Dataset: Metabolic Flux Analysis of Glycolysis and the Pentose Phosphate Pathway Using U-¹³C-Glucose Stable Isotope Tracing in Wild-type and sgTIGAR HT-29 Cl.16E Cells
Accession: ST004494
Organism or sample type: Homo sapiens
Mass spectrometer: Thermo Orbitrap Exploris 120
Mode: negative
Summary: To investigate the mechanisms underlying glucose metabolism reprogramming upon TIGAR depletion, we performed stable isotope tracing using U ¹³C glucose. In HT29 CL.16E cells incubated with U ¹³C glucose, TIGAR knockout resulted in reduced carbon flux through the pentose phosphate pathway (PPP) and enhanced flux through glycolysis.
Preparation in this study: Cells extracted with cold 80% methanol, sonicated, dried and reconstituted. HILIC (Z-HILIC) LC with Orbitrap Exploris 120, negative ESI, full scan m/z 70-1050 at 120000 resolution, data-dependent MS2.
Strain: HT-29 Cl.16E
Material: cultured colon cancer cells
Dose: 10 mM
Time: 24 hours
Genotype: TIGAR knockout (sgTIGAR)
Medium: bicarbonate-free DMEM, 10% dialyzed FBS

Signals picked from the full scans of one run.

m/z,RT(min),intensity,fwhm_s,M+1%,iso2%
293.1755,2.33,2.2e5,5,23,-
377.1226,2.33,2.1e5,4,-,-
209.1547,2.34,5.9e5,6,-,-
202.0788,2.34,7.5e5,5,17,-
132.0916,2.34,4.2e5,4,-,-
92.0345,2.34,2.0e5,6,-,-
213.0938,2.35,4.3e5,5,-,-
112.0517,2.35,3.5e5,4,-,-
116.9286,2.35,5.9e5,8,-,-
611.1761,2.35,2.2e5,5,29,-
641.0904,2.35,1.9e5,18,-,-
376.0965,2.36,3.7e5,8,14,-
294.0935,2.36,2.8e5,7,-,-
458.0996,2.37,2.6e5,4,16,-
181.0506,2.39,2.9e5,1,-,-
143.9915,2.40,4.4e5,6,-,-
305.0231,2.40,3.1e5,4,13,-
119.9470,2.40,2.7e5,12,-,-
223.0201,2.40,1.9e5,5,-,-
201.0255,2.42,1.2e6,6,-,-
116.9286,2.42,3.3e5,2,-,-
132.0125,2.42,1.3e6,1,-,-
181.0506,2.44,5.5e5,4,10,-
168.0246,2.45,5.0e5,1,-,-
189.9711,2.45,4.0e5,3,-,-
318.0006,2.45,2.0e5,5,-,-
274.0241,2.45,2.0e5,5,14,14
214.0155,2.46,1.2e6,6,8,5
116.9286,2.47,3.7e5,3,-,-
134.8947,2.47,2.7e5,11,-,-
133.0158,2.47,2.3e5,2,-,-
117.9581,2.47,2.1e5,5,-,-
168.0247,2.49,9.4e5,4,-,-
166.0179,2.49,6.9e5,4,-,-
189.9711,2.49,4.2e5,3,-,-
89.0244,2.49,2.6e5,19,-,-
367.0921,2.50,2.5e5,3,-,-
215.0649,2.51,1.0e6,4,-,-
239.0699,2.52,2.3e5,4,-,-
436.2404,2.52,2.0e5,3,25,-
203.0861,2.52,4.7e5,5,-,-
188.0460,2.52,4.4e5,4,-,-
299.1379,2.52,3.0e5,3,26,-
343.1724,2.52,2.7e5,3,19,-
518.2436,2.52,2.4e5,3,-,-
157.0368,2.52,2.2e5,2,-,-
520.1667,2.52,2.0e5,5,-,-
202.0788,2.53,9.3e5,4,-,-
209.1547,2.53,5.6e5,4,-,-
365.1669,2.53,5.0e5,4,22,-
269.1394,2.53,1.9e5,6,-,-
141.0170,2.53,1.6e6,2,-,-
272.0990,2.53,3.8e5,5,12,-
119.9470,2.53,3.2e5,7,-,-
447.1701,2.53,3.1e5,4,-,-
293.1755,2.53,2.6e5,6,30,-
194.9058,2.53,2.3e5,5,-,-
126.9051,2.53,2.1e5,7,-,-
358.0842,2.53,5.9e5,4,16,-
288.0765,2.53,4.3e5,5,14,-
253.1445,2.53,3.3e5,7,-,-
201.0710,2.53,2.1e5,4,18,-
263.0382,2.53,2.1e5,4,-,-
359.1500,2.53,1.9e5,4,-,-
356.1591,2.54,1.1e6,3,22,-
116.0506,2.54,5.7e5,2,9,-
168.9893,2.54,2.9e5,7,-,-
133.0158,2.54,2.1e5,2,-,-
378.1410,2.54,2.0e5,3,25,-
438.1622,2.54,3.7e5,3,25,-
511.1580,2.54,2.2e5,4,-,-
116.9286,2.55,6.2e5,6,-,-
429.1543,2.55,8.4e5,3,25,4
261.0412,2.55,6.0e5,4,14,-
116.0506,2.55,6.0e5,2,-,-
288.0602,2.56,1.0e6,4,16,-
159.0928,2.56,5.9e5,4,14,-
451.1362,2.56,2.4e5,3,32,-
285.0854,2.56,1.1e6,4,17,-
142.0662,2.56,2.3e5,4,-,-
225.0645,2.57,8.5e5,4,12,-
166.0816,2.57,5.0e5,2,-,-
307.0676,2.57,4.6e5,4,16,-
389.0705,2.57,1.9e5,4,-,-
264.0862,2.58,2.0e5,4,-,-
146.0563,2.58,5.2e5,1,-,-
85.0043,2.59,4.5e5,15,-,-
148.0630,2.60,5.4e5,1,-,-
145.0529,2.61,1.3e6,1,-,-
147.0596,2.61,6.1e5,1,-,-
116.9286,2.61,4.7e5,6,-,-
112.0516,2.62,3.2e5,2,-,-
147.0596,2.63,9.3e5,1,-,-
117.0580,2.63,4.6e5,2,-,-
296.0736,2.63,2.9e5,4,15,10
269.0546,2.63,1.9e5,4,-,-
274.0714,2.64,1.7e6,4,-,-
241.1048,2.64,1.5e6,4,-,-
304.1004,2.64,1.4e6,4,-,-
240.1014,2.64,1.3e6,4,-,-
303.0971,2.64,1.2e6,4,-,-
277.0814,2.64,9.9e5,4,-,-
276.0781,2.64,8.0e5,4,-,-
279.0785,2.64,3.2e5,4,-,-
119.0648,2.64,2.9e5,4,-,-
278.0751,2.64,2.5e5,4,-,-
203.0231,2.64,2.1e5,16,-,-
148.0630,2.64,1.3e6,3,-,-
147.0596,2.64,1.3e6,2,-,-
277.0718,2.64,7.2e5,4,-,-
143.0462,2.64,3.6e5,4,-,-
233.0779,2.64,3.2e5,4,13,-
128.0458,2.64,2.7e5,3,-,-
88.0597,2.64,2.7e5,4,-,-
372.1178,2.64,1.9e5,2,-,-
127.0424,2.64,1.9e5,3,-,-
276.0684,2.65,5.5e5,4,-,-
143.9915,2.65,4.4e5,10,-,-
387.0261,2.65,2.9e5,8,-,-
201.0255,2.65,1.3e6,15,-,-
233.0866,2.65,4.3e5,7,-,-
223.0201,2.65,2.8e5,9,-,-
289.1307,2.65,2.3e5,2,18,-
147.0676,2.65,2.2e5,3,17,-
153.0670,2.65,2.0e5,3,11,-
217.0030,2.66,1.4e6,54,-,-
217.1095,2.66,1.0e6,4,-,-
283.0285,2.66,2.0e5,9,-,-
305.0231,2.66,4.2e5,8,-,-
119.9470,2.67,3.3e5,6,-,-
230.1251,2.67,8.1e5,3,-,-
222.0983,2.67,5.9e5,3,13,-
263.0972,2.67,5.8e5,7,15,7
266.1018,2.67,4.9e5,3,-,-
258.0750,2.67,4.1e5,3,11,31
116.9725,2.67,2.5e5,10,-,-
293.1209,2.67,2.1e5,3,-,-
268.0989,2.67,1.9e5,2,-,-
235.9737,2.68,3.2e5,56,-,-
202.0263,2.68,2.0e5,15,-,-
85.0043,2.69,3.8e5,4,-,-
116.9286,2.69,3.8e5,2,-,-
230.0468,2.72,1.0e6,1,-,-
209.1149,2.73,1.9e5,5,-,-
128.0354,2.73,3.7e5,4,-,-
156.0780,2.73,2.1e5,5,-,-
230.0468,2.74,1.7e6,1,11,6
116.9286,2.75,4.4e5,3,-,-
100.0404,2.75,3.4e5,4,-,-
152.0572,2.75,2.8e5,4,-,-
86.0247,2.75,2.7e5,1,-,-
394.0529,2.75,2.5e5,4,12,-
233.0214,2.75,1.9e6,4,9,5
283.1621,2.75,3.5e5,4,-,-
312.0500,2.75,1.9e5,4,15,-
207.0978,2.75,1.9e5,2,-,-
319.0768,2.76,1.5e6,3,15,10
206.0024,2.76,5.6e5,4,10,34
483.0830,2.76,2.1e5,3,22,-
401.0799,2.76,2.0e5,3,24,-
290.0554,2.77,1.9e5,4,13,-
476.0561,2.77,1.9e5,4,-,-
168.9893,2.77,2.2e5,3,-,-
301.0840,2.77,2.0e5,2,16,-
86.0247,2.78,4.9e5,2,-,-
89.0244,2.78,1.4e6,1,-,-
134.8947,2.78,2.9e5,5,-,-
174.0374,2.78,2.0e5,1,-,-
207.0578,2.79,3.0e5,1,-,-
263.0675,2.79,5.5e5,2,9,-
189.0556,2.80,1.2e6,1,-,-
174.9570,2.80,7.2e5,3,-,-
191.0619,2.80,3.4e5,1,-,-
149.9931,2.81,2.8e5,4,-,-
404.0847,2.81,2.1e5,5,-,-
201.0381,2.81,2.3e5,5,-,-
115.0208,2.82,2.1e5,5,-,-
322.0821,2.82,2.0e5,5,-,-
118.0308,2.82,1.1e6,2,-,-
246.9781,2.82,2.5e5,4,-,-
90.0188,2.83,1.2e6,4,-,-
117.0344,2.83,4.3e5,3,-,-
120.0316,2.83,2.6e5,65,-,-
163.8965,2.83,2.5e5,3,-,-
223.0320,2.83,2.2e5,5,-,-
188.0523,2.83,2.0e5,4,-,-
74.0239,2.83,1.0e6,4,-,-
177.0120,2.83,8.9e5,6,-,-
249.9882,2.83,7.4e5,5,-,-
176.9726,2.83,5.1e5,4,-,-
316.1209,2.83,4.8e5,3,-,-
448.1507,2.83,4.3e5,2,-,-
87.0088,2.83,2.7e5,5,-,-
244.0998,2.83,2.5e5,3,-,-
355.1090,2.83,2.3e5,3,-,-
225.0927,2.83,1.9e5,2,-,-
204.0481,2.84,2.0e6,5,8,22
78.9189,2.84,1.5e6,3,-,-
80.9168,2.84,1.4e6,3,-,-
186.0456,2.84,6.6e5,4,-,-
300.0275,2.84,5.1e5,2,-,-
281.0990,2.84,4.2e5,3,-,-
174.0250,2.84,3.9e5,9,-,-
219.1006,2.84,3.3e5,3,-,-
93.0387,2.84,3.1e5,2,-,-
459.1959,2.84,1.9e6,2,20,-
203.0866,2.84,1.5e6,4,-,-
118.0308,2.84,1.3e6,2,-,-
318.0286,2.84,9.4e5,3,-,-
318.1346,2.84,7.6e5,3,12,49
276.0620,2.84,6.7e5,4,-,-
201.0710,2.84,6.1e5,3,19,-
298.0296,2.84,4.7e5,2,-,-
240.0853,2.84,3.1e5,3,-,-
168.9894,2.84,3.0e5,7,-,-
544.1736,2.84,2.9e5,3,-,-
134.0472,2.84,2.2e5,27,-,-
267.0667,2.84,2.0e5,5,-,-
530.1536,2.84,1.9e5,4,-,-
227.0324,2.85,1.4e6,4,-,-
300.1064,2.85,7.4e5,3,-,-
226.0892,2.85,6.7e5,3,-,-
330.1170,2.85,6.5e5,4,-,-
224.0223,2.85,5.6e5,3,-,-
415.1303,2.85,2.8e5,2,-,-
93.0094,2.85,2.0e5,4,-,-
445.1996,2.85,1.9e5,2,-,-
517.1546,2.85,3.1e5,2,-,-
349.1009,2.85,3.0e5,2,-,-
481.1780,2.85,2.5e5,3,-,-
700.2881,2.85,2.4e5,2,-,-
300.0874,2.85,2.3e5,4,-,-
118.0308,2.86,1.1e6,2,-,-
71.0139,2.86,5.8e5,3,-,-
283.0443,2.86,2.0e5,6,-,-
278.0595,2.86,4.7e5,3,-,-
128.0353,2.86,3.0e5,9,-,-
294.1097,2.86,2.8e5,3,-,-
93.0207,2.86,2.0e5,3,-,-
207.0457,2.86,2.0e5,5,-,-
91.0505,2.87,9.5e5,4,-,-
130.0510,2.87,3.6e5,7,-,-
112.0517,2.87,3.5e5,16,-,-
250.0237,2.87,2.7e5,9,-,-
141.0169,2.87,1.8e6,2,-,-
90.0280,2.87,8.2e5,1,-,-
135.0678,2.87,6.6e5,5,-,-
280.0837,2.87,3.6e5,7,-,-
149.0560,2.87,2.8e5,4,-,-
286.1039,2.88,3.7e5,8,-,-
245.0747,2.88,2.0e5,4,-,-
174.0375,2.89,9.5e5,10,-,-
116.9286,2.90,4.0e5,4,-,-
119.9470,2.90,3.8e5,4,-,-
119.9470,2.92,3.7e5,2,-,-
116.9286,2.93,4.1e5,1,-,-
179.0561,2.93,3.3e5,4,9,-
164.0717,2.94,4.5e5,4,-,-
73.0295,2.94,4.5e5,2,4,-
103.0401,2.95,5.6e5,2,7,-
179.0561,2.95,4.2e5,2,-,-
119.9470,2.95,3.6e5,1,-,-
223.0500,2.95,2.0e5,6,-,-
215.0328,2.95,4.6e5,6,-,-
221.0529,2.96,6.0e5,6,-,-
379.1456,2.96,1.9e5,4,-,-
185.0762,2.96,4.0e5,6,-,-
119.9470,2.96,3.9e5,1,-,-
373.1254,2.96,3.1e5,4,8,-
116.9725,2.96,2.5e5,4,-,-
116.9286,2.97,4.0e5,1,-,-
91.0505,2.98,1.9e5,7,-,-
130.0874,2.99,1.9e6,5,-,-
164.0717,2.99,4.2e5,5,-,-
201.0255,3.00,1.3e6,14,-,-
217.0030,3.00,1.2e6,17,-,-
223.0200,3.00,2.8e5,9,-,-
305.0231,3.01,3.9e5,9,-,-
387.0261,3.01,2.7e5,9,-,-
116.9725,3.01,3.1e5,7,-,-
119.9470,3.02,4.4e5,5,-,-
235.9737,3.02,2.9e5,18,-,-
203.0231,3.02,2.2e5,15,-,-
143.9915,3.03,5.6e5,10,3,-
234.9758,3.03,3.3e5,18,6,-
134.8947,3.03,2.2e5,4,-,-
85.0043,3.05,4.5e5,20,-,-
91.0311,3.05,2.4e5,2,-,-
89.0244,3.05,1.4e6,1,-,-
168.9894,3.06,2.0e5,8,-,-
258.0833,3.07,4.4e5,5,-,-
112.0517,3.07,3.2e5,15,-,-
162.0682,3.08,6.3e5,2,7,-
164.0717,3.08,4.2e5,12,-,-
116.9285,3.08,5.8e5,6,-,-
74.0248,3.08,4.8e5,4,-,-
118.0421,3.08,3.8e5,3,-,-
119.9470,3.08,3.7e5,2,-,-
274.0609,3.08,3.7e5,4,-,-
160.0615,3.08,3.6e5,3,12,-
337.1358,3.08,2.2e5,4,15,-
231.0954,3.08,2.0e5,5,-,-
255.1326,3.09,1.8e6,4,12,-
130.0874,3.09,1.6e6,3,-,-
89.0244,3.09,1.6e6,5,-,-
174.0303,3.09,3.8e5,5,-,-
86.0247,3.09,2.8e5,6,-,-
315.1412,3.09,2.1e5,4,-,-
350.0892,3.09,2.0e5,3,16,-
501.1419,3.09,2.2e5,4,-,-
139.9846,3.09,6.9e5,3,-,-
419.1388,3.09,2.9e5,4,14,-
218.1034,3.09,1.9e5,6,-,-
149.0560,3.10,5.8e5,2,-,-
128.0354,3.10,3.6e5,10,-,-
253.1446,3.10,2.6e5,6,16,-
151.0627,3.10,2.1e5,2,-,-
168.9894,3.10,2.1e5,4,-,-
362.0809,3.10,3.3e5,6,-,-
444.0840,3.10,2.7e5,6,18,-
280.0779,3.10,2.4e5,5,-,-
199.0781,3.10,2.2e5,5,-,-
143.9914,3.11,4.7e5,1,-,-
119.9470,3.11,3.9e5,2,-,-
201.0493,3.11,6.8e5,4,-,-
116.9725,3.12,3.2e5,1,-,-
85.0043,3.13,3.0e5,4,-,-
201.0493,3.13,4.8e5,2,-,-
116.9725,3.14,3.3e5,6,-,-
143.9915,3.14,4.9e5,3,-,-
116.9286,3.16,4.4e5,2,-,-
143.9915,3.17,5.3e5,5,-,-
90.0552,3.17,5.0e5,1,-,-
119.9470,3.17,4.5e5,4,-,-
89.0519,3.18,8.6e5,2,-,-
114.0561,3.18,5.9e5,1,-,-
135.0484,3.18,5.2e5,2,11,-
87.0451,3.18,3.0e5,2,-,-
88.0485,3.18,3.0e5,1,-,-
130.0874,3.20,1.2e6,3,-,-
168.9893,3.20,2.2e5,5,-,-
196.0590,3.20,2.0e5,1,-,-
116.0628,3.20,1.6e6,1,-,-
200.0725,3.21,3.1e5,1,-,-
264.0862,3.23,2.0e5,2,-,-
199.0336,3.23,2.6e5,2,-,-
200.0725,3.23,5.1e5,1,-,-
143.9914,3.23,3.7e5,1,-,-
116.9286,3.24,5.3e5,4,-,-
146.9660,3.25,2.0e6,2,-,-
130.0874,3.25,1.4e6,5,-,-
196.0591,3.25,1.1e6,3,-,-
253.1445,3.25,2.6e5,5,-,-
86.0247,3.25,2.4e5,5,-,-
201.0759,3.26,7.2e5,5,-,-
199.0336,3.26,2.7e5,3,-,-
255.1147,3.26,2.3e5,5,-,-
168.9893,3.26,2.1e5,5,-,-
154.9474,3.26,2.5e5,4,-,-
442.0683,3.26,1.9e5,5,-,-
89.0244,3.27,1.1e6,11,-,-
209.1547,3.27,5.0e5,5,-,-
200.0725,3.27,4.8e5,2,-,-
119.9470,3.27,4.0e5,10,-,-
256.1181,3.27,2.9e5,5,-,-
256.0677,3.27,2.5e5,5,-,-
253.1080,3.27,2.1e5,4,-,-
198.0658,3.27,4.4e5,5,-,-
112.0517,3.27,3.5e5,8,-,-
251.1012,3.27,2.5e5,4,-,-
199.0692,3.27,2.4e5,5,-,-
196.0591,3.28,1.1e6,2,11,-
360.0652,3.28,1.9e5,5,-,-
181.0718,3.28,4.2e5,2,-,-
146.0459,3.29,4.1e5,3,-,-
121.0295,3.29,2.3e5,9,-,-
181.0719,3.30,2.8e5,1,-,-
143.9914,3.31,3.5e5,2,-,-
202.0485,3.32,1.2e6,1,-,-
116.9286,3.32,5.2e5,3,-,-
119.0502,3.32,4.4e5,1,-,-
448.0578,3.32,2.7e5,2,-,-
201.0255,3.32,1.4e6,6,-,-
189.0405,3.32,3.3e5,2,-,-
238.0252,3.33,1.1e6,1,-,-
300.0256,3.33,2.3e5,6,-,-
350.1188,3.33,7.0e5,2,-,-
202.0485,3.34,1.8e6,1,-,-
102.0197,3.34,1.1e6,2,-,-
427.0862,3.34,5.3e5,5,-,-
194.9059,3.34,3.8e5,5,-,-
218.0225,3.34,3.7e5,5,-,-
112.0517,3.34,3.5e5,4,-,-
690.1641,3.34,3.0e5,4,-,-
130.0874,3.35,1.3e6,4,-,-
468.1000,3.35,5.9e5,3,-,-
602.1529,3.35,3.9e5,3,-,-
630.1421,3.35,2.1e5,4,-,-
484.0738,3.35,2.0e5,3,49,-
322.0784,3.35,2.0e5,5,-,-
